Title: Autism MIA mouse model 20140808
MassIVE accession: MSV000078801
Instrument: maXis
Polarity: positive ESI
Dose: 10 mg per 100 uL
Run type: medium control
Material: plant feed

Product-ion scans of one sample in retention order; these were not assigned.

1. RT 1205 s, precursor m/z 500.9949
| m/z | rel. int. |
|---|---|
| 106.858 | 21 |
| 116.894 | 20 |
| 165.149 | 18 |
| 270.056 | 18 |
| 305.015 | 22 |
| 341.077 | 19 |
| 357.103 | 18 |
| 397.139 | 20 |
| 421.313 | 19 |
| 429.176 | 18 |
| 451.069 | 19 |
| 462.828 | 19 |
| 480.118 | 20 |
| 483.219 | 27 |
| 492.226 | 100 |
| 492.729 | 30 |
| 493.234 | 36 |
| 496.529 | 18 |

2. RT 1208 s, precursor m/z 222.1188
| m/z | rel. int. |
|---|---|
| 134.939 | 76 |
| 148.007 | 37 |
| 148.061 | 35 |
| 152.007 | 34 |
| 152.954 | 41 |
| 155.036 | 53 |
| 158.049 | 35 |
| 162.939 | 46 |
| 167.053 | 47 |
| 170.964 | 46 |
| 177.052 | 35 |
| 180.948 | 69 |
| 181.119 | 35 |
| 190.019 | 100 |
| 193.102 | 35 |
| 198.050 | 37 |
| 200.946 | 63 |
| 206.042 | 37 |

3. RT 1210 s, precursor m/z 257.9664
| m/z | rel. int. |
|---|---|
| 117.075 | 30 |
| 152.957 | 27 |
| 167.071 | 26 |
| 187.009 | 27 |
| 190.938 | 31 |
| 195.194 | 28 |
| 210.095 | 32 |
| 211.090 | 29 |
| 216.927 | 39 |
| 216.948 | 28 |
| 224.039 | 34 |
| 229.942 | 28 |
| 232.918 | 32 |
| 234.946 | 100 |
| 235.946 | 27 |
| 237.066 | 28 |
| 237.930 | 34 |
| 247.101 | 30 |

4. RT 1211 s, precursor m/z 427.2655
| m/z | rel. int. |
|---|---|
| 174.975 | 9 |
| 243.004 | 8 |
| 262.114 | 9 |
| 275.060 | 9 |
| 281.894 | 9 |
| 300.001 | 11 |
| 302.968 | 8 |
| 313.069 | 10 |
| 321.216 | 9 |
| 331.025 | 10 |
| 345.136 | 9 |
| 355.999 | 9 |
| 359.878 | 9 |
| 361.018 | 9 |
| 364.903 | 14 |
| 402.064 | 9 |
| 425.003 | 11 |
| 427.266 | 100 |

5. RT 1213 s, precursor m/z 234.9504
| m/z | rel. int. |
|---|---|
| 120.908 | 31 |
| 133.098 | 30 |
| 138.003 | 30 |
| 157.006 | 31 |
| 158.047 | 33 |
| 164.092 | 30 |
| 169.033 | 33 |
| 173.007 | 30 |
| 178.946 | 33 |
| 180.075 | 30 |
| 189.142 | 31 |
| 193.954 | 32 |
| 196.943 | 31 |
| 198.929 | 72 |
| 209.969 | 33 |
| 212.968 | 39 |
| 213.098 | 35 |
| 234.952 | 100 |

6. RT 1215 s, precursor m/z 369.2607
| m/z | rel. int. |
|---|---|
| 161.135 | 48 |
| 180.007 | 52 |
| 200.036 | 53 |
| 202.947 | 48 |
| 205.007 | 49 |
| 232.907 | 52 |
| 285.966 | 53 |
| 287.111 | 48 |
| 290.904 | 50 |
| 291.098 | 60 |
| 336.875 | 50 |
| 344.235 | 51 |
| 346.058 | 52 |
| 348.919 | 49 |
| 350.899 | 65 |
| 356.115 | 49 |
| 367.308 | 57 |
| 369.256 | 100 |

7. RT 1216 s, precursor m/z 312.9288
| m/z | rel. int. |
|---|---|
| 107.041 | 38 |
| 173.018 | 38 |
| 217.045 | 44 |
| 230.927 | 47 |
| 232.932 | 39 |
| 257.974 | 44 |
| 258.897 | 46 |
| 266.122 | 35 |
| 274.065 | 35 |
| 276.909 | 100 |
| 276.932 | 37 |
| 278.900 | 48 |
| 282.960 | 45 |
| 291.998 | 36 |
| 294.919 | 69 |
| 296.922 | 56 |
| 297.180 | 39 |
| 312.930 | 56 |

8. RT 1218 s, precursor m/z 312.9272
| m/z | rel. int. |
|---|---|
| 98.976 | 32 |
| 152.948 | 28 |
| 195.033 | 28 |
| 211.129 | 26 |
| 230.899 | 27 |
| 236.876 | 27 |
| 257.207 | 30 |
| 264.027 | 29 |
| 276.907 | 100 |
| 279.887 | 29 |
| 289.116 | 30 |
| 291.050 | 31 |
| 292.902 | 42 |
| 294.920 | 40 |
| 296.925 | 50 |
| 299.908 | 34 |
| 308.909 | 29 |
| 312.931 | 46 |

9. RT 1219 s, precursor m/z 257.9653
| m/z | rel. int. |
|---|---|
| 106.964 | 53 |
| 133.034 | 42 |
| 150.976 | 43 |
| 172.966 | 50 |
| 179.055 | 50 |
| 180.947 | 43 |
| 186.927 | 42 |
| 196.912 | 45 |
| 198.937 | 76 |
| 216.942 | 43 |
| 218.918 | 41 |
| 221.933 | 43 |
| 225.127 | 43 |
| 234.954 | 100 |
| 236.940 | 44 |
| 237.127 | 52 |
| 237.946 | 42 |
| 257.966 | 59 |

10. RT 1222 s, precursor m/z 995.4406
| m/z | rel. int. |
|---|---|
| 203.020 | 47 |
| 207.065 | 27 |
| 229.074 | 24 |
| 287.232 | 24 |
| 330.243 | 27 |
| 336.117 | 26 |
| 361.040 | 71 |
| 361.083 | 25 |
| 363.043 | 35 |
| 365.146 | 24 |
| 439.371 | 30 |
| 458.238 | 24 |
| 594.727 | 25 |
| 807.899 | 26 |
| 903.595 | 31 |
| 928.953 | 30 |
| 958.691 | 27 |
| 995.439 | 100 |

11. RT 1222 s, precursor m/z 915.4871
| m/z | rel. int. |
|---|---|
| 135.079 | 67 |
| 135.113 | 53 |
| 163.041 | 66 |
| 267.204 | 54 |
| 323.118 | 65 |
| 363.077 | 68 |
| 393.114 | 65 |
| 397.099 | 57 |
| 405.113 | 77 |
| 439.304 | 54 |
| 439.350 | 100 |
| 457.128 | 61 |
| 479.120 | 61 |
| 636.223 | 68 |
| 647.303 | 56 |
| 706.312 | 67 |
| 708.047 | 59 |
| 792.836 | 85 |

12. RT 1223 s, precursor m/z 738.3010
| m/z | rel. int. |
|---|---|
| 157.116 | 33 |
| 169.063 | 32 |
| 299.203 | 32 |
| 349.198 | 38 |
| 382.663 | 33 |
| 428.214 | 39 |
| 437.331 | 41 |
| 449.202 | 36 |
| 457.218 | 34 |
| 458.145 | 42 |
| 464.866 | 31 |
| 497.114 | 33 |
| 579.106 | 33 |
| 594.751 | 36 |
| 628.083 | 33 |
| 637.152 | 31 |
| 719.723 | 31 |
| 738.301 | 100 |

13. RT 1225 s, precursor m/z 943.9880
| m/z | rel. int. |
|---|---|
| 202.180 | 10 |
| 213.131 | 8 |
| 245.192 | 8 |
| 306.151 | 8 |
| 313.214 | 7 |
| 317.749 | 8 |
| 356.078 | 8 |
| 370.195 | 8 |
| 423.152 | 8 |
| 454.173 | 9 |
| 461.194 | 8 |
| 508.043 | 9 |
| 511.055 | 7 |
| 623.823 | 8 |
| 696.867 | 11 |
| 699.321 | 8 |
| 757.810 | 8 |
| 943.991 | 100 |

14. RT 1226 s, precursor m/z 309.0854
| m/z | rel. int. |
|---|---|
| 125.101 | 20 |
| 134.096 | 19 |
| 153.054 | 20 |
| 182.065 | 18 |
| 214.888 | 19 |
| 219.013 | 20 |
| 229.099 | 18 |
| 240.959 | 19 |
| 244.871 | 18 |
| 263.082 | 86 |
| 264.089 | 35 |
| 269.034 | 20 |
| 281.117 | 18 |
| 286.935 | 32 |
| 290.891 | 25 |
| 291.076 | 25 |
| 299.908 | 19 |
| 309.085 | 100 |

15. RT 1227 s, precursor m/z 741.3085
| m/z | rel. int. |
|---|---|
| 145.046 | 95 |
| 162.151 | 55 |
| 204.938 | 59 |
| 256.073 | 72 |
| 407.077 | 60 |
| 410.093 | 58 |
| 415.662 | 57 |
| 417.078 | 55 |
| 479.225 | 98 |
| 562.763 | 55 |
| 573.386 | 59 |
| 588.680 | 59 |
| 596.280 | 60 |
| 607.238 | 66 |
| 614.179 | 57 |
| 693.762 | 62 |
| 738.308 | 100 |
| 738.801 | 93 |

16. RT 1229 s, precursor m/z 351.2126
| m/z | rel. int. |
|---|---|
| 155.988 | 30 |
| 212.916 | 32 |
| 218.078 | 32 |
| 257.007 | 37 |
| 268.095 | 31 |
| 272.947 | 36 |
| 282.987 | 33 |
| 293.928 | 39 |
| 306.097 | 42 |
| 317.236 | 36 |
| 321.890 | 32 |
| 325.135 | 40 |
| 334.911 | 51 |
| 335.910 | 35 |
| 337.140 | 30 |
| 339.657 | 37 |
| 349.189 | 41 |
| 351.214 | 100 |

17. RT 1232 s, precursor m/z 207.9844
| m/z | rel. int. |
|---|---|
| 122.066 | 43 |
| 125.988 | 49 |
| 134.947 | 36 |
| 141.073 | 29 |
| 161.956 | 29 |
| 163.965 | 34 |
| 164.079 | 37 |
| 167.022 | 27 |
| 170.963 | 52 |
| 174.989 | 27 |
| 175.955 | 28 |
| 176.040 | 31 |
| 183.040 | 30 |
| 184.969 | 100 |
| 195.031 | 31 |
| 195.903 | 27 |
| 201.090 | 31 |
| 204.033 | 33 |

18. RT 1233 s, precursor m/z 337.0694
| m/z | rel. int. |
|---|---|
| 137.070 | 40 |
| 151.038 | 37 |
| 173.062 | 45 |
| 177.036 | 38 |
| 218.195 | 41 |
| 248.880 | 38 |
| 265.979 | 42 |
| 268.037 | 41 |
| 274.991 | 50 |
| 276.912 | 49 |
| 288.954 | 42 |
| 294.921 | 100 |
| 295.126 | 38 |
| 299.241 | 42 |
| 299.926 | 38 |
| 312.931 | 61 |
| 317.932 | 49 |
| 335.193 | 81 |

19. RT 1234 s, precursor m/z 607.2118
| m/z | rel. int. |
|---|---|
| 119.050 | 54 |
| 151.040 | 45 |
| 181.103 | 52 |
| 187.080 | 45 |
| 201.163 | 47 |
| 203.909 | 47 |
| 205.044 | 50 |
| 351.081 | 53 |
| 353.025 | 45 |
| 410.129 | 68 |
| 435.158 | 45 |
| 437.044 | 54 |
| 506.157 | 58 |
| 554.278 | 58 |
| 605.103 | 49 |
| 605.212 | 68 |
| 605.317 | 68 |
| 607.217 | 100 |

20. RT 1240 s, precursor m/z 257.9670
| m/z | rel. int. |
|---|---|
| 131.016 | 28 |
| 131.855 | 26 |
| 135.121 | 28 |
| 139.989 | 29 |
| 183.027 | 37 |
| 184.000 | 29 |
| 198.933 | 61 |
| 198.955 | 31 |
| 200.943 | 35 |
| 202.995 | 35 |
| 210.021 | 30 |
| 213.006 | 38 |
| 221.979 | 29 |
| 226.086 | 26 |
| 234.950 | 100 |
| 245.039 | 28 |
| 248.940 | 60 |
| 252.950 | 32 |

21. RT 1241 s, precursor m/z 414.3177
| m/z | rel. int. |
|---|---|
| 98.978 | 42 |
| 108.998 | 34 |
| 118.086 | 100 |
| 195.125 | 37 |
| 216.062 | 42 |
| 283.982 | 40 |
| 295.171 | 38 |
| 310.993 | 42 |
| 333.098 | 42 |
| 355.891 | 43 |
| 361.836 | 38 |
| 361.916 | 42 |
| 368.890 | 36 |
| 370.877 | 44 |
| 381.835 | 37 |
| 394.097 | 38 |
| 405.090 | 36 |
| 414.322 | 100 |

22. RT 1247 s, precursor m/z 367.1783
| m/z | rel. int. |
|---|---|
| 153.083 | 34 |
| 185.045 | 33 |
| 207.108 | 36 |
| 269.112 | 64 |
| 307.158 | 34 |
| 310.159 | 36 |
| 311.885 | 36 |
| 312.890 | 36 |
| 314.070 | 36 |
| 314.095 | 36 |
| 321.116 | 48 |
| 323.194 | 38 |
| 328.082 | 36 |
| 336.935 | 36 |
| 337.213 | 34 |
| 344.088 | 34 |
| 344.129 | 35 |
| 367.177 | 100 |

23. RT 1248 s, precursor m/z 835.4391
| m/z | rel. int. |
|---|---|
| 132.061 | 38 |
| 260.086 | 36 |
| 298.158 | 30 |
| 351.216 | 31 |
| 465.239 | 29 |
| 494.298 | 32 |
| 498.384 | 30 |
| 559.169 | 37 |
| 609.731 | 29 |
| 615.614 | 35 |
| 620.192 | 32 |
| 631.902 | 33 |
| 671.202 | 39 |
| 691.967 | 35 |
| 707.244 | 35 |
| 785.150 | 33 |
| 833.298 | 78 |
| 835.444 | 100 |

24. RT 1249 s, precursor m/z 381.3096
| m/z | rel. int. |
|---|---|
| 123.123 | 25 |
| 135.123 | 26 |
| 147.118 | 26 |
| 176.114 | 24 |
| 178.086 | 25 |
| 203.151 | 25 |
| 211.988 | 28 |
| 289.099 | 25 |
| 292.233 | 35 |
| 311.902 | 26 |
| 312.370 | 25 |
| 326.999 | 28 |
| 331.216 | 27 |
| 336.862 | 25 |
| 359.890 | 29 |
| 363.116 | 28 |
| 363.300 | 73 |
| 381.312 | 100 |

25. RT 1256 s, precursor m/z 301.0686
| m/z | rel. int. |
|---|---|
| 174.917 | 49 |
| 183.043 | 48 |
| 196.120 | 51 |
| 201.050 | 42 |
| 204.108 | 44 |
| 212.920 | 75 |
| 218.007 | 42 |
| 229.065 | 41 |
| 230.922 | 45 |
| 232.883 | 43 |
| 248.941 | 68 |
| 250.052 | 42 |
| 251.113 | 43 |
| 253.090 | 45 |
| 254.122 | 45 |
| 281.046 | 42 |
| 293.130 | 45 |
| 301.072 | 100 |

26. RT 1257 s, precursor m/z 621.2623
| m/z | rel. int. |
|---|---|
| 121.101 | 62 |
| 197.041 | 41 |
| 261.027 | 50 |
| 292.069 | 55 |
| 393.753 | 51 |
| 419.841 | 45 |
| 439.380 | 59 |
| 467.718 | 73 |
| 500.673 | 47 |
| 517.795 | 49 |
| 524.046 | 47 |
| 527.754 | 44 |
| 549.233 | 49 |
| 551.281 | 50 |
| 578.762 | 48 |
| 592.361 | 44 |
| 604.849 | 41 |
| 621.260 | 100 |

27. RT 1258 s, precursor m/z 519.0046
| m/z | rel. int. |
|---|---|
| 155.108 | 47 |
| 177.062 | 44 |
| 195.995 | 45 |
| 229.081 | 47 |
| 286.121 | 45 |
| 405.093 | 47 |
| 473.539 | 49 |
| 489.490 | 42 |
| 493.732 | 49 |
| 497.110 | 41 |
| 498.493 | 100 |
| 499.225 | 49 |
| 507.205 | 78 |
| 507.494 | 80 |
| 508.249 | 44 |
| 509.685 | 43 |
| 509.975 | 44 |
| 517.270 | 43 |

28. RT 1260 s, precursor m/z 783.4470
| m/z | rel. int. |
|---|---|
| 137.130 | 46 |
| 141.014 | 87 |
| 159.031 | 46 |
| 169.142 | 48 |
| 177.158 | 49 |
| 217.156 | 54 |
| 219.042 | 53 |
| 246.736 | 54 |
| 367.198 | 42 |
| 420.244 | 45 |
| 439.365 | 58 |
| 457.376 | 100 |
| 458.724 | 59 |
| 613.831 | 45 |
| 614.731 | 44 |
| 706.694 | 52 |
| 760.863 | 44 |
| 781.375 | 53 |

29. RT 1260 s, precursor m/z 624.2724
| m/z | rel. int. |
|---|---|
| 121.101 | 49 |
| 141.057 | 50 |
| 188.034 | 100 |
| 274.032 | 48 |
| 416.154 | 50 |
| 458.729 | 58 |
| 459.240 | 50 |
| 479.835 | 50 |
| 480.027 | 57 |
| 515.056 | 49 |
| 527.128 | 55 |
| 557.590 | 51 |
| 605.272 | 52 |
| 619.058 | 59 |
| 621.263 | 91 |
| 621.766 | 52 |
| 622.263 | 60 |
| 624.274 | 54 |

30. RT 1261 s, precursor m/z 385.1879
| m/z | rel. int. |
|---|---|
| 118.088 | 42 |
| 191.945 | 44 |
| 239.127 | 42 |
| 240.904 | 47 |
| 256.100 | 41 |
| 301.917 | 44 |
| 308.672 | 64 |
| 326.147 | 41 |
| 332.155 | 42 |
| 336.912 | 50 |
| 343.196 | 44 |
| 345.873 | 42 |
| 346.905 | 70 |
| 351.969 | 41 |
| 357.156 | 56 |
| 367.327 | 100 |
| 383.271 | 48 |
| 383.306 | 44 |

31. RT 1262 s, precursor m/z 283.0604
| m/z | rel. int. |
|---|---|
| 135.084 | 30 |
| 176.920 | 28 |
| 178.059 | 27 |
| 193.944 | 31 |
| 202.947 | 28 |
| 213.125 | 26 |
| 214.882 | 26 |
| 215.034 | 33 |
| 236.919 | 29 |
| 241.049 | 30 |
| 251.126 | 28 |
| 252.919 | 27 |
| 260.061 | 28 |
| 260.917 | 50 |
| 262.917 | 26 |
| 267.913 | 26 |
| 268.037 | 55 |
| 269.916 | 100 |

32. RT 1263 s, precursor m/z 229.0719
| m/z | rel. int. |
|---|---|
| 157.068 | 47 |
| 162.108 | 40 |
| 167.074 | 43 |
| 170.100 | 40 |
| 175.059 | 52 |
| 175.087 | 47 |
| 179.032 | 45 |
| 184.094 | 54 |
| 184.975 | 45 |
| 187.031 | 40 |
| 190.941 | 42 |
| 191.944 | 46 |
| 193.099 | 44 |
| 195.906 | 41 |
| 199.069 | 57 |
| 200.952 | 100 |
| 209.954 | 42 |
| 210.967 | 45 |

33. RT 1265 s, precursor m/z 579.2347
| m/z | rel. int. |
|---|---|
| 109.117 | 44 |
| 158.994 | 43 |
| 203.180 | 50 |
| 275.014 | 51 |
| 335.024 | 84 |
| 338.053 | 42 |
| 359.027 | 47 |
| 367.177 | 91 |
| 377.079 | 42 |
| 439.346 | 53 |
| 491.323 | 45 |
| 498.744 | 44 |
| 500.509 | 47 |
| 537.057 | 42 |
| 557.065 | 100 |
| 558.064 | 60 |
| 577.164 | 49 |
| 577.325 | 48 |

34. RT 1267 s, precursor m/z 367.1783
| m/z | rel. int. |
|---|---|
| 141.092 | 28 |
| 231.092 | 26 |
| 232.938 | 31 |
| 250.984 | 27 |
| 251.091 | 38 |
| 259.119 | 36 |
| 262.871 | 28 |
| 275.103 | 35 |
| 293.880 | 27 |
| 298.103 | 30 |
| 324.067 | 28 |
| 327.035 | 29 |
| 349.168 | 27 |
| 356.859 | 29 |
| 357.874 | 30 |
| 362.964 | 35 |
| 365.194 | 29 |
| 367.176 | 100 |

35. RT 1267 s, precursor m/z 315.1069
| m/z | rel. int. |
|---|---|
| 146.995 | 28 |
| 147.113 | 23 |
| 157.056 | 23 |
| 195.033 | 27 |
| 231.931 | 28 |
| 232.947 | 25 |
| 246.008 | 26 |
| 258.899 | 30 |
| 258.926 | 25 |
| 265.091 | 23 |
| 268.910 | 25 |
| 276.910 | 43 |
| 277.898 | 23 |
| 285.902 | 26 |
| 291.906 | 26 |
| 294.917 | 100 |
| 297.101 | 24 |
| 312.935 | 41 |

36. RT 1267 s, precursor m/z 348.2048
| m/z | rel. int. |
|---|---|
| 100.982 | 100 |
| 107.051 | 74 |
| 152.985 | 74 |
| 171.113 | 83 |
| 216.992 | 77 |
| 219.122 | 80 |
| 230.933 | 83 |
| 258.904 | 89 |
| 263.094 | 77 |
| 268.920 | 91 |
| 272.047 | 88 |
| 273.039 | 82 |
| 289.028 | 85 |
| 289.052 | 82 |
| 289.140 | 78 |
| 293.212 | 80 |
| 297.139 | 83 |
| 316.146 | 77 |

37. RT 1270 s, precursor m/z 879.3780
| m/z | rel. int. |
|---|---|
| 180.148 | 30 |
| 265.151 | 33 |
| 292.140 | 34 |
| 325.105 | 37 |
| 326.107 | 47 |
| 351.089 | 34 |
| 352.092 | 30 |
| 451.828 | 28 |
| 527.379 | 28 |
| 559.013 | 33 |
| 591.675 | 32 |
| 650.526 | 31 |
| 705.309 | 28 |
| 712.139 | 30 |
| 719.376 | 31 |
| 796.801 | 28 |
| 812.355 | 37 |
| 879.378 | 100 |

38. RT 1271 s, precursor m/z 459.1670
| m/z | rel. int. |
|---|---|
| 106.899 | 79 |
| 175.083 | 63 |
| 177.062 | 58 |
| 215.180 | 66 |
| 321.122 | 60 |
| 322.093 | 59 |
| 342.139 | 67 |
| 380.134 | 60 |
| 381.714 | 60 |
| 395.836 | 74 |
| 403.022 | 69 |
| 409.425 | 62 |
| 428.508 | 73 |
| 435.696 | 100 |
| 441.074 | 62 |
| 445.181 | 60 |
| 452.175 | 72 |
| 459.167 | 85 |

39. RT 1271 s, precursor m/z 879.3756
| m/z | rel. int. |
|---|---|
| 146.032 | 20 |
| 176.008 | 20 |
| 177.055 | 46 |
| 203.097 | 20 |
| 265.151 | 36 |
| 291.136 | 24 |
| 299.912 | 22 |
| 325.105 | 33 |
| 351.082 | 30 |
| 413.211 | 30 |
| 439.184 | 43 |
| 586.698 | 24 |
| 703.326 | 24 |
| 758.889 | 21 |
| 793.156 | 25 |
| 807.453 | 21 |
| 859.335 | 24 |
| 879.376 | 100 |

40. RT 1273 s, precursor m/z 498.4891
| m/z | rel. int. |
|---|---|
| 177.051 | 96 |
| 270.037 | 44 |
| 283.104 | 47 |
| 334.092 | 56 |
| 337.063 | 45 |
| 344.354 | 52 |
| 372.131 | 51 |
| 403.366 | 47 |
| 417.680 | 56 |
| 441.283 | 60 |
| 450.244 | 45 |
| 458.201 | 48 |
| 459.168 | 100 |
| 459.685 | 52 |
| 459.850 | 63 |
| 462.511 | 55 |
| 478.533 | 46 |
| 487.767 | 56 |

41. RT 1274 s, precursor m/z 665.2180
| m/z | rel. int. |
|---|---|
| 143.034 | 50 |
| 268.079 | 43 |
| 277.070 | 41 |
| 316.270 | 48 |
| 351.123 | 41 |
| 373.249 | 44 |
| 425.127 | 40 |
| 440.148 | 100 |
| 459.159 | 40 |
| 478.029 | 44 |
| 483.559 | 40 |
| 497.155 | 44 |
| 566.833 | 49 |
| 571.626 | 43 |
| 599.846 | 42 |
| 617.640 | 47 |
| 648.063 | 46 |
| 665.221 | 52 |

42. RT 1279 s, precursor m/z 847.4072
| m/z | rel. int. |
|---|---|
| 141.016 | 42 |
| 177.054 | 78 |
| 224.194 | 40 |
| 261.133 | 42 |
| 301.084 | 48 |
| 346.175 | 47 |
| 351.096 | 43 |
| 361.074 | 58 |
| 440.194 | 41 |
| 513.103 | 56 |
| 571.763 | 54 |
| 620.211 | 43 |
| 646.736 | 47 |
| 705.372 | 53 |
| 779.815 | 40 |
| 808.010 | 58 |
| 808.996 | 63 |
| 847.415 | 100 |

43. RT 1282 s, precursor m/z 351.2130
| m/z | rel. int. |
|---|---|
| 120.994 | 24 |
| 127.008 | 24 |
| 147.978 | 24 |
| 201.048 | 22 |
| 212.919 | 29 |
| 241.070 | 23 |
| 263.917 | 23 |
| 280.908 | 26 |
| 286.912 | 20 |
| 295.088 | 24 |
| 303.086 | 21 |
| 319.134 | 26 |
| 319.168 | 21 |
| 323.377 | 22 |
| 329.877 | 22 |
| 335.243 | 21 |
| 349.191 | 31 |
| 351.216 | 100 |

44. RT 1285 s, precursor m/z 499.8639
| m/z | rel. int. |
|---|---|
| 187.063 | 100 |
| 200.039 | 88 |
| 219.017 | 83 |
| 260.064 | 81 |
| 269.086 | 97 |
| 279.055 | 98 |
| 402.144 | 85 |
| 406.179 | 80 |
| 415.836 | 100 |
| 420.827 | 91 |
| 423.074 | 81 |
| 425.106 | 81 |
| 460.314 | 86 |
| 464.651 | 81 |
| 465.814 | 88 |
| 480.244 | 93 |
| 480.968 | 81 |
| 484.171 | 81 |

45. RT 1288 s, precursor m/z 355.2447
| m/z | rel. int. |
|---|---|
| 120.081 | 10 |
| 163.034 | 11 |
| 194.922 | 11 |
| 229.035 | 11 |
| 236.861 | 10 |
| 237.010 | 10 |
| 260.872 | 10 |
| 269.922 | 11 |
| 277.010 | 11 |
| 287.077 | 9 |
| 332.960 | 10 |
| 334.213 | 11 |
| 334.897 | 9 |
| 337.684 | 12 |
| 339.898 | 11 |
| 342.205 | 10 |
| 353.224 | 14 |
| 355.245 | 100 |

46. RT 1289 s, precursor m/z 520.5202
| m/z | rel. int. |
|---|---|
| 158.996 | 34 |
| 201.010 | 33 |
| 210.124 | 25 |
| 219.017 | 36 |
| 231.017 | 24 |
| 245.033 | 26 |
| 261.032 | 47 |
| 273.022 | 30 |
| 363.053 | 28 |
| 460.523 | 25 |
| 488.749 | 27 |
| 489.241 | 31 |
| 505.186 | 42 |
| 505.519 | 100 |
| 507.497 | 42 |
| 507.999 | 47 |
| 510.021 | 23 |
| 511.517 | 24 |

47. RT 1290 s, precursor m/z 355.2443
| m/z | rel. int. |
|---|---|
| 130.068 | 6 |
| 196.943 | 6 |
| 198.972 | 9 |
| 205.081 | 8 |
| 212.921 | 16 |
| 230.935 | 7 |
| 268.920 | 7 |
| 271.113 | 7 |
| 276.924 | 7 |
| 294.240 | 6 |
| 320.051 | 8 |
| 325.867 | 8 |
| 329.895 | 8 |
| 331.068 | 7 |
| 339.213 | 6 |
| 351.215 | 6 |
| 353.161 | 7 |
| 355.245 | 100 |

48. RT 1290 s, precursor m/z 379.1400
| m/z | rel. int. |
|---|---|
| 119.017 | 69 |
| 217.074 | 67 |
| 221.048 | 78 |
| 279.096 | 67 |
| 290.908 | 67 |
| 293.062 | 68 |
| 309.916 | 67 |
| 320.881 | 65 |
| 337.074 | 68 |
| 340.090 | 72 |
| 341.878 | 80 |
| 350.867 | 74 |
| 356.855 | 87 |
| 357.227 | 69 |
| 358.229 | 65 |
| 363.252 | 100 |
| 377.221 | 96 |
| 379.140 | 80 |

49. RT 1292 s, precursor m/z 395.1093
| m/z | rel. int. |
|---|---|
| 127.029 | 34 |
| 170.077 | 34 |
| 170.996 | 45 |
| 196.104 | 32 |
| 217.203 | 32 |
| 262.845 | 34 |
| 276.031 | 37 |
| 276.064 | 33 |
| 292.140 | 33 |
| 297.897 | 32 |
| 315.160 | 37 |
| 339.084 | 49 |
| 351.063 | 35 |
| 359.007 | 35 |
| 372.211 | 35 |
| 374.859 | 32 |
| 377.904 | 44 |
| 395.109 | 100 |

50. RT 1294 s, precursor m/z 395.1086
| m/z | rel. int. |
|---|---|
| 102.094 | 30 |
| 165.013 | 27 |
| 182.078 | 29 |
| 216.006 | 29 |
| 225.184 | 23 |
| 230.036 | 24 |
| 270.102 | 25 |
| 303.026 | 24 |
| 303.841 | 26 |
| 319.372 | 24 |
| 330.269 | 24 |
| 345.325 | 30 |
| 352.738 | 27 |
| 354.887 | 31 |
| 358.066 | 33 |
| 359.886 | 39 |
| 386.947 | 24 |
| 395.110 | 100 |

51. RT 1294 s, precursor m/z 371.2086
| m/z | rel. int. |
|---|---|
| 85.898 | 34 |
| 110.982 | 38 |
| 149.998 | 37 |
| 181.100 | 34 |
| 188.074 | 35 |
| 189.054 | 36 |
| 230.938 | 34 |
| 231.135 | 36 |
| 282.017 | 39 |
| 297.910 | 37 |
| 299.120 | 38 |
| 333.083 | 38 |
| 336.875 | 68 |
| 349.112 | 37 |
| 353.195 | 43 |
| 359.094 | 54 |
| 364.139 | 34 |
| 371.207 | 100 |

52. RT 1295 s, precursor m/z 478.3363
| m/z | rel. int. |
|---|---|
| 130.064 | 15 |
| 146.099 | 16 |
| 151.037 | 19 |
| 155.829 | 18 |
| 218.039 | 18 |
| 224.119 | 16 |
| 265.033 | 15 |
| 290.901 | 16 |
| 298.275 | 23 |
| 316.282 | 40 |
| 351.707 | 17 |
| 376.876 | 18 |
| 381.139 | 15 |
| 383.772 | 18 |
| 385.348 | 16 |
| 471.130 | 20 |
| 475.219 | 16 |
| 478.337 | 100 |

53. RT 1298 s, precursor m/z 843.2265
| m/z | rel. int. |
|---|---|
| 109.029 | 26 |
| 127.038 | 25 |
| 180.052 | 27 |
| 232.070 | 25 |
| 259.115 | 28 |
| 260.054 | 25 |
| 324.031 | 25 |
| 329.088 | 42 |
| 343.081 | 66 |
| 389.066 | 25 |
| 430.982 | 25 |
| 457.370 | 28 |
| 537.129 | 60 |
| 538.140 | 25 |
| 752.798 | 26 |
| 825.754 | 27 |
| 841.338 | 27 |
| 843.235 | 100 |

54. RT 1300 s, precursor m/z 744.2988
| m/z | rel. int. |
|---|---|
| 163.062 | 26 |
| 269.099 | 23 |
| 331.876 | 22 |
| 353.082 | 22 |
| 364.140 | 23 |
| 429.872 | 23 |
| 464.219 | 28 |
| 479.743 | 22 |
| 515.665 | 24 |
| 534.207 | 24 |
| 588.728 | 26 |
| 690.450 | 23 |
| 702.560 | 25 |
| 703.788 | 25 |
| 737.779 | 28 |
| 741.286 | 27 |
| 741.808 | 47 |
| 744.303 | 100 |

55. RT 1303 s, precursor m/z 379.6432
| m/z | rel. int. |
|---|---|
| 105.068 | 86 |
| 117.070 | 74 |
| 150.069 | 82 |
| 205.018 | 82 |
| 253.080 | 85 |
| 273.199 | 86 |
| 282.077 | 78 |
| 283.097 | 75 |
| 284.877 | 74 |
| 296.104 | 97 |
| 299.898 | 74 |
| 345.014 | 72 |
| 350.142 | 92 |
| 352.047 | 100 |
| 354.886 | 83 |
| 361.029 | 78 |
| 364.170 | 78 |
| 366.873 | 91 |

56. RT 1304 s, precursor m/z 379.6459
| m/z | rel. int. |
|---|---|
| 63.055 | 70 |
| 225.151 | 62 |
| 257.067 | 66 |
| 269.066 | 61 |
| 290.892 | 64 |
| 299.891 | 66 |
| 300.091 | 62 |
| 313.076 | 68 |
| 315.153 | 68 |
| 316.029 | 82 |
| 321.087 | 68 |
| 332.985 | 60 |
| 333.958 | 72 |
| 346.094 | 59 |
| 360.879 | 100 |
| 367.018 | 66 |
| 367.849 | 63 |
| 377.209 | 97 |

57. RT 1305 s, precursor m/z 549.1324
| m/z | rel. int. |
|---|---|
| 127.038 | 38 |
| 141.024 | 35 |
| 147.051 | 59 |
| 152.083 | 35 |
| 161.059 | 33 |
| 179.069 | 37 |
| 187.148 | 35 |
| 312.050 | 40 |
| 331.072 | 38 |
| 335.662 | 44 |
| 498.481 | 42 |
| 500.535 | 41 |
| 513.207 | 35 |
| 517.229 | 34 |
| 521.217 | 37 |
| 525.996 | 46 |
| 530.187 | 35 |
| 549.130 | 100 |

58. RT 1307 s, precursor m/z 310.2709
| m/z | rel. int. |
|---|---|
| 150.064 | 17 |
| 151.077 | 18 |
| 166.996 | 20 |
| 185.928 | 21 |
| 195.102 | 19 |
| 214.026 | 18 |
| 214.929 | 19 |
| 226.933 | 19 |
| 245.195 | 21 |
| 258.076 | 20 |
| 267.074 | 19 |
| 270.100 | 21 |
| 276.903 | 27 |
| 286.063 | 21 |
| 292.906 | 39 |
| 294.919 | 56 |
| 295.779 | 19 |
| 310.272 | 100 |

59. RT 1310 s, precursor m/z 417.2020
| m/z | rel. int. |
|---|---|
| 107.090 | 51 |
| 219.019 | 50 |
| 221.057 | 54 |
| 271.128 | 43 |
| 321.020 | 46 |
| 337.180 | 48 |
| 357.679 | 64 |
| 357.839 | 46 |
| 366.150 | 48 |
| 368.193 | 51 |
| 368.689 | 49 |
| 395.045 | 47 |
| 395.373 | 46 |
| 408.201 | 76 |
| 408.700 | 81 |
| 409.195 | 54 |
| 410.232 | 56 |
| 417.206 | 100 |

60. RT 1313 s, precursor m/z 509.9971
| m/z | rel. int. |
|---|---|
| 93.071 | 45 |
| 115.056 | 50 |
| 157.103 | 46 |
| 205.212 | 51 |
| 253.027 | 53 |
| 331.959 | 55 |
| 393.070 | 67 |
| 406.299 | 62 |
| 408.712 | 48 |
| 409.078 | 46 |
| 417.201 | 100 |
| 417.713 | 78 |
| 440.398 | 52 |
| 467.163 | 50 |
| 471.692 | 46 |
| 490.243 | 56 |
| 495.203 | 65 |
| 495.869 | 50 |

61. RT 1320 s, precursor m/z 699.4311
| m/z | rel. int. |
|---|---|
| 188.033 | 33 |
| 191.177 | 39 |
| 195.063 | 28 |
| 350.087 | 30 |
| 351.301 | 29 |
| 368.200 | 32 |
| 369.192 | 60 |
| 381.283 | 29 |
| 383.418 | 33 |
| 387.208 | 100 |
| 388.209 | 49 |
| 439.359 | 30 |
| 479.708 | 32 |
| 513.959 | 30 |
| 643.054 | 31 |
| 650.622 | 34 |
| 692.798 | 29 |
| 699.432 | 97 |

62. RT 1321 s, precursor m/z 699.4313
| m/z | rel. int. |
|---|---|
| 147.046 | 34 |
| 187.055 | 31 |
| 223.016 | 34 |
| 269.110 | 32 |
| 280.167 | 30 |
| 303.234 | 29 |
| 369.198 | 81 |
| 370.199 | 34 |
| 387.205 | 59 |
| 433.012 | 29 |
| 455.055 | 29 |
| 517.324 | 29 |
| 525.800 | 32 |
| 556.810 | 30 |
| 587.936 | 34 |
| 613.075 | 29 |
| 632.216 | 34 |
| 699.432 | 100 |

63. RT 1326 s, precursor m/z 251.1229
| m/z | rel. int. |
|---|---|
| 103.056 | 22 |
| 121.079 | 23 |
| 154.966 | 20 |
| 173.966 | 22 |
| 180.987 | 22 |
| 193.035 | 30 |
| 193.082 | 34 |
| 194.108 | 43 |
| 198.930 | 36 |
| 200.011 | 19 |
| 203.113 | 38 |
| 209.110 | 20 |
| 216.941 | 31 |
| 217.948 | 19 |
| 232.934 | 19 |
| 234.954 | 100 |
| 235.952 | 27 |
| 251.127 | 43 |

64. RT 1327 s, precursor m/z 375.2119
| m/z | rel. int. |
|---|---|
| 159.116 | 25 |
| 184.070 | 22 |
| 186.960 | 27 |
| 212.133 | 25 |
| 224.081 | 23 |
| 250.848 | 27 |
| 306.133 | 25 |
| 311.038 | 26 |
| 320.995 | 24 |
| 328.395 | 22 |
| 331.872 | 23 |
| 333.167 | 22 |
| 335.123 | 24 |
| 341.025 | 28 |
| 355.882 | 70 |
| 363.077 | 25 |
| 372.914 | 24 |
| 375.211 | 100 |

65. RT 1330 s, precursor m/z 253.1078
| m/z | rel. int. |
|---|---|
| 97.886 | 17 |
| 155.036 | 20 |
| 158.082 | 17 |
| 173.015 | 19 |
| 180.114 | 19 |
| 184.923 | 17 |
| 185.103 | 29 |
| 187.093 | 18 |
| 194.107 | 47 |
| 198.932 | 46 |
| 199.935 | 19 |
| 203.105 | 20 |
| 216.942 | 47 |
| 221.942 | 17 |
| 223.084 | 18 |
| 223.117 | 16 |
| 234.952 | 100 |
| 235.955 | 27 |

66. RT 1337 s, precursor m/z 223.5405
| m/z | rel. int. |
|---|---|
| 143.057 | 32 |
| 146.867 | 40 |
| 156.978 | 38 |
| 160.028 | 34 |
| 162.940 | 31 |
| 166.959 | 32 |
| 167.004 | 30 |
| 168.924 | 30 |
| 172.077 | 37 |
| 174.981 | 43 |
| 175.072 | 30 |
| 176.094 | 35 |
| 184.969 | 100 |
| 185.099 | 61 |
| 194.105 | 30 |
| 203.109 | 41 |
| 207.980 | 30 |
| 212.034 | 49 |

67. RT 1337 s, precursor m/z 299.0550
| m/z | rel. int. |
|---|---|
| 137.067 | 21 |
| 151.010 | 21 |
| 158.929 | 32 |
| 171.074 | 19 |
| 194.916 | 18 |
| 212.916 | 34 |
| 216.980 | 20 |
| 221.134 | 26 |
| 228.032 | 25 |
| 232.931 | 32 |
| 238.022 | 18 |
| 239.039 | 22 |
| 258.104 | 20 |
| 267.021 | 23 |
| 272.959 | 20 |
| 279.023 | 22 |
| 284.029 | 45 |
| 299.054 | 100 |

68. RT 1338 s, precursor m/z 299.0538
| m/z | rel. int. |
|---|---|
| 145.032 | 21 |
| 153.068 | 19 |
| 173.068 | 23 |
| 184.054 | 19 |
| 185.064 | 19 |
| 187.074 | 21 |
| 200.929 | 20 |
| 215.070 | 31 |
| 236.088 | 21 |
| 241.045 | 20 |
| 252.935 | 25 |
| 256.054 | 32 |
| 257.910 | 20 |
| 258.920 | 23 |
| 269.922 | 25 |
| 275.054 | 21 |
| 284.033 | 92 |
| 299.054 | 100 |

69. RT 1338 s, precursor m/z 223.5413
| m/z | rel. int. |
|---|---|
| 134.050 | 31 |
| 147.981 | 31 |
| 156.974 | 46 |
| 158.009 | 33 |
| 159.016 | 34 |
| 176.096 | 34 |
| 177.078 | 32 |
| 182.028 | 30 |
| 184.029 | 31 |
| 184.971 | 60 |
| 185.099 | 42 |
| 197.119 | 42 |
| 200.096 | 35 |
| 203.110 | 47 |
| 205.089 | 31 |
| 208.927 | 33 |
| 212.031 | 100 |
| 221.034 | 59 |

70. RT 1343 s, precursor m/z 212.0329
| m/z | rel. int. |
|---|---|
| 106.962 | 53 |
| 124.974 | 54 |
| 133.985 | 62 |
| 134.022 | 51 |
| 134.982 | 49 |
| 151.033 | 47 |
| 166.090 | 49 |
| 169.937 | 54 |
| 172.973 | 58 |
| 173.969 | 63 |
| 175.957 | 52 |
| 177.958 | 52 |
| 183.064 | 50 |
| 193.102 | 51 |
| 194.904 | 69 |
| 200.039 | 52 |
| 210.130 | 48 |
| 212.031 | 100 |

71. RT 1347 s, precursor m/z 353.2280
| m/z | rel. int. |
|---|---|
| 109.000 | 14 |
| 133.068 | 15 |
| 163.092 | 15 |
| 212.918 | 14 |
| 238.965 | 14 |
| 259.083 | 15 |
| 267.083 | 15 |
| 276.937 | 19 |
| 292.882 | 14 |
| 299.058 | 14 |
| 321.900 | 14 |
| 335.859 | 20 |
| 339.085 | 23 |
| 342.246 | 15 |
| 345.040 | 17 |
| 350.207 | 16 |
| 351.209 | 52 |
| 353.230 | 100 |

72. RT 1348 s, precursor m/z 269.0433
| m/z | rel. int. |
|---|---|
| 116.934 | 8 |
| 128.882 | 7 |
| 137.062 | 7 |
| 148.981 | 7 |
| 153.019 | 12 |
| 157.068 | 12 |
| 162.884 | 8 |
| 168.058 | 7 |
| 169.065 | 12 |
| 197.062 | 26 |
| 213.053 | 29 |
| 225.053 | 13 |
| 228.882 | 8 |
| 229.125 | 7 |
| 237.002 | 8 |
| 241.052 | 19 |
| 250.996 | 8 |
| 269.044 | 100 |

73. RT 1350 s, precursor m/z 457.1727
| m/z | rel. int. |
|---|---|
| 131.020 | 31 |
| 136.995 | 28 |
| 146.034 | 31 |
| 160.026 | 29 |
| 188.047 | 29 |
| 207.036 | 32 |
| 261.029 | 31 |
| 279.038 | 33 |
| 334.246 | 31 |
| 339.359 | 30 |
| 355.127 | 36 |
| 414.749 | 30 |
| 423.156 | 34 |
| 437.880 | 29 |
| 438.138 | 33 |
| 451.851 | 100 |
| 452.180 | 34 |
| 455.055 | 33 |

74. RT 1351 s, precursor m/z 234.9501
| m/z | rel. int. |
|---|---|
| 158.013 | 94 |
| 167.018 | 52 |
| 172.009 | 33 |
| 173.932 | 27 |
| 175.014 | 28 |
| 180.012 | 35 |
| 184.015 | 27 |
| 189.134 | 28 |
| 190.124 | 30 |
| 191.037 | 33 |
| 191.951 | 28 |
| 198.044 | 33 |
| 198.929 | 43 |
| 202.029 | 54 |
| 209.953 | 40 |
| 211.108 | 30 |
| 213.036 | 63 |
| 234.950 | 100 |
